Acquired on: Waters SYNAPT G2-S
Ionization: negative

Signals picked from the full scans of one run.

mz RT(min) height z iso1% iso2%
546.960 1.04 3.2e3 - - -
442.984 1.04 2.9e3 - - -
167.035 1.04 2.8e3 - - -
421.002 1.04 2.3e3 - - -
151.027 1.04 1.7e3 - - -
128.035 1.10 5.8e3 - - -
387.018 1.10 2.7e3 - - -
249.007 1.10 2.3e3 - - -
354.933 1.10 2.2e3 - - -
222.992 1.18 3.4e4 - - -
218.997 1.18 1.7e4 1 9 -
189.041 1.18 6.2e3 - - -
176.981 1.18 3.1e3 - - -
342.045 1.18 3.1e3 - - -
180.066 1.18 3.1e3 - - -
240.051 1.18 3.0e3 - - -
365.135 1.18 2.8e3 1 15 -
383.119 1.18 2.7e3 - - -
342.940 1.18 1.8e3 - - -
260.023 1.24 5.2e4 - - -
282.005 1.24 1.6e4 - - -
214.018 1.24 1.3e4 - - -
117.019 1.24 5.1e3 - - -
191.002 1.24 5.0e3 - - -
343.067 1.24 3.5e3 1 17 -
301.056 1.24 3.5e3 - - -
190.966 1.24 3.2e3 - - -
379.972 1.24 2.3e3 - - -
262.020 1.24 1.9e3 - - -
236.969 1.24 1.8e3 - - -
192.981 1.32 2.1e4 1 7 -
263.023 1.32 6.1e3 - - -
197.068 1.32 5.2e3 - - -
365.048 1.32 2.6e3 1 19 -
188.986 1.37 6.5e3 - - -
328.045 1.37 3.6e3 1 28 -
205.035 1.37 3.1e3 - - -
232.976 1.37 2.7e3 - - -
324.072 1.45 1.5e4 1 15 -
188.002 1.45 1.3e4 1 9 -
167.035 1.45 5.2e3 - - -
232.028 1.45 4.3e3 - - -
161.046 1.45 3.5e3 - - -
197.046 1.51 1.8e4 - - -
204.982 1.51 1.6e4 1 8 5
138.056 1.51 1.3e4 - - -
180.053 1.51 8.6e3 1 7 -
142.051 1.51 7.0e3 - - -
144.067 1.51 3.9e3 - - -
138.032 1.51 2.9e3 - - -
202.018 1.51 2.6e3 - - -
381.013 1.51 1.9e3 - - -
215.104 1.57 1.1e4 - - -
319.067 1.57 6.9e3 1 11 -
230.049 1.57 5.5e3 - - -
163.061 1.57 2.5e3 - - -
181.037 1.65 3.5e4 - - -
383.119 1.65 2.0e4 - - -
234.992 1.65 4.9e3 - - -
164.072 1.65 2.9e3 - - -
219.078 1.65 2.8e3 - - -
152.036 1.70 3.1e3 - - -
283.069 1.70 3.0e3 - - -
310.116 1.70 2.8e3 1 21 -
141.020 1.70 2.1e3 - - -
165.042 1.78 3.3e4 - - -
326.088 1.78 2.2e4 - - -
264.054 1.78 1.1e4 - - -
197.046 1.78 6.7e3 - - -
270.110 1.78 5.4e3 - - -
483.014 1.78 4.6e3 - - -
147.067 1.78 3.8e3 - - -
230.013 1.84 2.8e5 1 7 -
227.997 1.84 1.4e5 1 8 4
246.008 1.84 4.6e4 1 9 -
166.051 1.84 1.2e4 - - -
220.976 1.84 8.3e3 - - -
274.003 1.92 4.3e5 - - -
206.997 1.92 2.4e5 - - -
303.072 1.92 7.2e4 - - -
260.024 1.92 4.3e4 - - -
232.976 1.92 2.2e4 - - -
276.000 1.92 1.6e4 - - -
279.099 1.92 1.4e4 - - -
377.145 1.92 1.2e4 - - -
148.041 1.92 9.7e3 1 14 -
278.071 1.92 8.6e3 - - -
153.019 1.92 7.0e3 - - -
393.103 1.92 6.0e3 - - -
249.007 1.92 5.9e3 - - -
304.013 1.92 3.5e3 - - -
161.046 1.92 3.4e3 - - -
145.062 1.92 2.7e3 - - -
218.997 1.98 2.0e5 - - -
324.072 1.98 1.2e5 - - -
343.067 1.98 6.0e4 - - -
227.104 1.98 3.2e4 - - -
216.982 1.98 2.9e4 - - -
175.025 1.98 2.3e4 1 5 -
357.083 1.98 2.1e4 1 14 -
113.025 1.98 1.9e4 1 5 -
167.035 1.98 1.7e4 - - -
139.040 1.98 1.1e4 - - -
300.073 1.98 8.3e3 - - -
340.069 1.98 7.0e3 - - -
193.036 1.98 6.9e3 - - -
401.108 1.98 6.4e3 - - -
210.077 1.98 6.0e3 - - -
137.024 1.98 5.0e3 - - -
162.056 1.98 4.8e3 - - -
258.008 1.98 4.5e3 - - -
389.108 1.98 2.9e3 - - -
180.067 1.98 2.7e3 - - -
194.046 2.04 7.3e5 1 8 -
375.130 2.04 3.2e5 1 14 -
150.056 2.04 2.0e5 - - -
204.981 2.04 1.3e5 - - -
230.997 2.04 9.8e4 - - -
246.992 2.04 7.2e4 - - -
361.150 2.04 6.9e4 1 15 -
233.013 2.04 6.5e4 1 9 -
224.057 2.04 3.4e4 - - -
258.992 2.04 2.3e4 - - -
151.040 2.04 1.8e4 - - -
363.166 2.04 1.5e4 1 16 -
125.025 2.04 1.5e4 - - -
267.098 2.04 1.2e4 - - -
415.124 2.04 1.2e4 - - -
270.008 2.04 1.1e4 - - -
123.045 2.04 9.1e3 - - -
399.093 2.04 8.2e3 - - -
413.108 2.04 8.0e3 - - -
543.134 2.04 6.2e3 1 30 -
529.119 2.04 6.1e3 - - -
427.124 2.04 6.0e3 - - -
291.018 2.04 5.8e3 - - -
277.039 2.04 5.4e3 - - -
153.056 2.04 4.9e3 - - -
315.072 2.04 4.2e3 - - -
343.102 2.04 3.6e3 - - -
162.023 2.04 3.6e3 - - -
423.024 2.04 3.2e3 - - -
292.086 2.04 2.9e3 - - -
359.098 2.04 2.9e3 - - -
327.073 2.04 2.7e3 - - -
429.102 2.04 2.6e3 - - -
373.077 2.04 2.6e3 - - -
437.107 2.04 2.2e3 - - -
419.191 2.04 2.2e3 - - -
378.078 2.04 2.1e3 - - -
387.094 2.04 1.9e3 - - -
393.139 2.04 1.8e3 - - -
188.987 2.12 2.4e6 1 5 -
109.030 2.12 3.2e5 - - -
303.018 2.12 7.1e4 - - -
305.033 2.12 6.0e4 - - -
181.051 2.12 5.7e4 - - -
144.046 2.12 3.2e4 1 9 -
285.146 2.12 1.2e4 - - -
415.160 2.12 1.1e4 - - -
183.031 2.12 6.9e3 - - -
217.018 2.12 4.7e3 - - -
179.035 2.12 4.3e3 - - -
417.176 2.12 4.0e3 - - -
291.054 2.12 3.8e3 - - -
108.022 2.12 3.6e3 - - -
347.098 2.12 2.6e3 - - -
379.160 2.12 2.6e3 - - -
387.129 2.12 2.2e3 - - -
525.123 2.12 2.2e3 - - -
319.050 2.12 1.8e3 - - -
261.008 2.18 6.8e5 1 8 -
287.023 2.18 1.4e5 - - -
273.007 2.18 4.2e4 - - -
247.028 2.18 3.7e4 - - -
211.061 2.18 1.6e4 - - -
304.086 2.18 1.3e4 - - -
193.051 2.18 1.3e4 - - -
317.033 2.18 1.2e4 - - -
199.098 2.18 1.0e4 - - -
163.040 2.18 8.8e3 - - -
201.114 2.18 8.5e3 - - -
339.071 2.18 6.0e3 - - -
197.046 2.18 5.5e3 - - -
169.087 2.18 5.3e3 - - -
137.061 2.18 5.2e3 - - -
167.072 2.18 4.4e3 - - -
213.077 2.18 3.5e3 - - -
134.038 2.18 3.5e3 - - -
149.061 2.18 3.3e3 - - -
439.133 2.18 2.9e3 - - -
445.206 2.18 2.8e3 - - -
303.145 2.18 2.8e3 - - -
385.114 2.18 2.6e3 - - -
293.124 2.18 2.6e3 - - -
381.082 2.18 2.2e3 - - -
369.082 2.26 7.6e4 - - -
369.028 2.26 1.3e4 - - -
341.087 2.26 9.7e3 - - -
160.040 2.26 8.1e3 - - -
